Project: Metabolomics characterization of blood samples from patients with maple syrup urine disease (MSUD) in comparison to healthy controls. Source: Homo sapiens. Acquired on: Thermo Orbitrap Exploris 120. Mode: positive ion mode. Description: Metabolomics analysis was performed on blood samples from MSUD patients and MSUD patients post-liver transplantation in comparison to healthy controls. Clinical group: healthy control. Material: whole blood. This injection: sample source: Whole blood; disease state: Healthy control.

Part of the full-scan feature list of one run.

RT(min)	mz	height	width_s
0.84	243.645	1.6e5	2
0.85	343.211	3.6e5	62
0.85	248.006	2.7e5	4
0.85	188.023	2.0e5	4
0.85	94.515	1.9e5	3
0.85	434.995	1.8e5	4
0.85	224.024	1.7e5	5
0.85	441.111	1.0e6	3
0.85	650.946	7.0e5	6
0.85	103.521	5.4e5	3
0.85	222.057	3.5e5	1
0.85	205.120	3.3e5	3
0.85	233.982	3.0e5	4
0.85	405.011	2.8e5	5
0.85	206.653	2.5e5	2
0.85	372.040	1.8e5	5
0.85	198.056	1.7e5	3
0.85	514.038	1.6e5	4
0.86	293.088	8.9e5	7
0.86	302.117	4.3e5	3
0.86	409.910	3.0e5	4
0.86	270.999	2.5e5	3
0.86	205.029	2.1e5	4
0.86	214.517	1.9e5	5
0.86	643.150	1.7e5	5
0.86	87.081	1.4e6	4
0.86	84.081	9.2e5	14
0.86	223.523	8.7e5	4
0.86	277.158	2.8e5	2
0.86	114.074	2.3e5	16
0.86	270.145	2.0e5	5
0.87	142.086	1.1e6	4
0.87	115.029	4.4e5	2
0.87	238.165	1.6e5	3
0.87	332.562	5.7e5	2
0.87	169.061	2.7e5	2
0.88	124.052	6.7e5	3
0.88	664.117	1.9e5	1
0.88	180.616	8.4e5	1
0.88	485.093	7.7e5	1
